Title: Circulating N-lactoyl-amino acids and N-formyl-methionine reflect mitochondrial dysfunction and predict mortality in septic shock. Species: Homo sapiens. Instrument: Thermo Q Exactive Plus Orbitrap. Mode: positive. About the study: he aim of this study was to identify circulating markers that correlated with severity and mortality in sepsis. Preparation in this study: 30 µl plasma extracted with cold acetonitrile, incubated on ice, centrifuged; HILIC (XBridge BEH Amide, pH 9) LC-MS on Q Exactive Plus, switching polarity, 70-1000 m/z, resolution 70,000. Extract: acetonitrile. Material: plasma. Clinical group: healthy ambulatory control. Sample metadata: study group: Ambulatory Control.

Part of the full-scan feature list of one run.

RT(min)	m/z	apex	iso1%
8.12	114.103	1.1e5	-
8.12	128.082	7.1e4	-
8.12	387.170	6.8e4	-
8.12	327.008	6.7e4	-
8.12	116.082	6.2e4	-
8.12	171.088	4.8e4	-
8.12	130.103	4.6e4	-
8.12	143.093	3.5e4	-
8.12	206.067	3.2e4	-
8.12	225.207	3.2e4	-
8.14	191.139	6.7e5	9
8.14	252.134	2.2e5	-
8.14	157.108	2.0e5	-
8.14	205.092	1.9e5	-
8.14	365.188	1.7e5	-
8.14	142.086	1.1e5	-
8.14	90.091	1.1e5	-
8.14	159.610	6.4e4	-
8.14	399.156	4.9e4	-
8.14	439.203	4.3e4	-
8.14	172.152	3.2e4	-
8.14	221.066	3.1e4	-
8.14	290.269	3.1e4	-
8.16	116.107	3.3e5	-
8.16	161.121	2.3e5	-
8.16	114.055	1.5e5	-
8.16	74.023	1.2e5	-
8.16	175.147	1.2e5	-
8.16	161.119	9.8e4	-
8.16	112.076	9.2e4	-
8.16	116.075	6.1e4	-
8.16	373.179	5.7e4	-
8.16	507.126	3.7e4	-
8.16	161.150	3.5e4	-
8.16	175.285	3.0e4	-
8.18	98.096	8.1e5	6
8.18	113.107	3.3e5	-
8.18	117.102	1.4e5	-
8.18	375.138	6.9e4	-
8.18	125.107	3.8e4	-
8.18	555.256	3.3e4	-
8.20	99.092	7.6e5	-
8.20	80.049	4.9e5	-
8.20	117.074	4.6e5	9
8.20	183.110	4.6e5	10
8.20	75.055	3.9e5	-
8.20	144.102	2.9e5	-
8.20	162.125	2.1e5	-
8.20	85.065	2.0e5	-
8.20	175.102	1.3e5	-
8.20	98.060	1.1e5	-
8.20	143.118	9.6e4	-
8.20	527.251	9.1e4	-
8.20	351.198	7.8e4	-
8.20	337.182	7.6e4	-
8.20	82.065	7.4e4	-
8.20	135.101	6.5e4	-
8.20	303.069	6.5e4	-
8.20	638.220	5.6e4	-
8.20	276.054	4.7e4	-
8.20	131.083	4.6e4	-
8.20	171.053	3.9e4	-
8.20	457.141	3.8e4	-
8.20	281.087	3.4e4	-
8.20	505.151	3.4e4	-
8.20	106.086	3.2e4	-
8.20	134.071	3.0e4	-
8.22	100.076	4.2e5	6
8.22	359.164	4.0e5	11
8.22	74.096	2.7e5	-
8.22	207.051	2.3e5	-
8.22	114.066	1.8e5	-
8.22	175.197	1.8e5	-
8.22	175.134	1.7e5	-
8.22	101.107	1.1e5	-
8.22	492.114	1.1e5	18
8.22	97.076	9.8e4	-
8.22	345.148	8.0e4	-
8.22	463.161	5.9e4	-
8.22	190.156	5.5e4	-
8.22	111.092	5.2e4	-
8.22	144.138	4.5e4	-
8.22	103.087	4.4e4	-
8.22	513.235	3.8e4	-
8.22	527.132	3.3e4	-
8.22	175.160	3.2e4	-
8.22	361.122	3.0e4	-
8.22	323.166	3.0e4	-
8.24	129.102	7.3e5	8
8.24	289.053	1.9e5	-
8.24	175.094	1.2e5	-
8.24	260.197	1.1e5	-
8.24	477.150	8.2e4	-
8.24	175.154	6.2e4	-
8.24	239.106	4.4e4	-
8.24	315.200	4.2e4	-
8.24	247.043	3.6e4	-
8.24	521.114	3.4e4	-
8.24	279.203	3.3e4	-
8.26	155.079	1.9e5	-
8.26	185.069	1.9e5	-
8.26	175.041	1.1e5	-
8.26	479.122	6.9e4	-
8.26	293.218	6.7e4	-
8.26	499.132	6.0e4	-
8.26	199.084	3.3e4	-
8.26	130.093	3.2e4	-
8.26	444.141	3.0e4	-
8.28	128.071	8.9e5	8
8.28	99.092	7.2e5	8
8.28	134.100	4.0e5	-
8.28	147.118	1.3e5	-
8.28	514.096	1.1e5	-
8.28	136.062	1.1e5	-
8.28	116.090	1.0e5	-
8.28	179.128	9.6e4	-
8.28	536.078	7.4e4	-
8.28	116.066	5.5e4	-
8.28	134.094	5.4e4	-
8.28	133.092	4.6e4	-
8.28	558.060	3.6e4	-
8.28	94.065	3.3e4	-
8.30	114.091	4.8e5	-
8.30	118.123	3.7e5	-
8.30	311.035	1.7e5	-
8.30	255.145	1.4e5	-
8.30	273.080	1.0e5	-
8.30	357.249	7.7e4	-
8.30	485.144	6.3e4	-
8.30	209.129	5.2e4	-
8.30	171.053	4.5e4	-
8.30	457.021	4.2e4	-
8.30	139.050	3.8e4	-
8.32	131.090	5.1e5	-
8.32	154.061	4.1e4	-
8.32	133.101	3.7e4	-
8.36	231.069	7.8e4	-
8.36	297.041	4.1e4	-
8.36	130.082	4.0e4	-
8.39	367.031	4.1e4	-
8.43	118.123	3.5e5	-
8.43	166.086	3.3e4	-
8.45	163.108	3.2e4	-
8.47	128.953	7.0e5	-
8.47	132.077	3.5e4	-
8.47	160.901	3.2e4	-
8.51	186.912	5.6e4	-
8.51	375.008	3.6e4	-
8.51	133.092	3.2e4	-
8.56	128.953	7.5e5	-
8.56	130.123	7.4e4	-
8.56	176.141	5.9e4	-
8.58	197.126	4.8e4	-
8.67	168.946	5.2e4	-
8.71	104.992	1.3e5	-
8.73	114.091	4.6e5	-
8.73	353.026	8.7e4	-
8.73	132.077	3.4e4	-
8.73	309.165	3.3e4	-
8.77	171.076	2.9e4	-
8.82	144.927	2.5e5	-
8.82	298.187	1.4e5	14
8.86	119.082	4.0e4	-
8.88	365.996	5.6e4	-
8.90	147.076	6.6e5	-
8.90	130.050	5.2e5	-
8.90	471.976	6.4e4	-
8.99	128.953	6.1e5	-
8.99	363.036	4.5e4	-
9.01	159.149	6.6e4	-
9.08	367.991	7.5e5	11
9.08	302.019	1.2e5	-
9.08	383.965	1.1e5	-
9.08	89.035	8.9e4	-
9.08	712.993	5.5e4	-
9.08	734.975	5.0e4	-
9.08	509.932	4.9e4	-
9.08	132.077	3.0e4	-
9.10	389.973	3.8e5	11
9.10	487.950	1.1e5	-
9.10	405.947	9.6e4	-
9.10	443.986	9.4e4	-
9.10	756.957	3.2e4	-
9.12	708.037	3.1e4	-
9.12	467.950	3.0e4	-
9.16	324.001	7.9e4	-
9.18	316.083	7.0e5	-
9.18	344.014	1.6e5	11
9.18	315.061	4.2e4	-
9.18	445.968	4.1e4	-
9.27	147.076	6.4e5	-
9.27	465.968	1.4e5	-
9.34	565.927	3.0e4	-
9.42	331.054	1.9e5	-
9.42	317.084	1.1e5	-
9.42	315.095	3.0e4	-
9.44	318.060	3.6e4	-
9.44	103.123	3.3e4	-
9.55	114.066	1.5e5	-
9.57	142.948	5.3e5	-
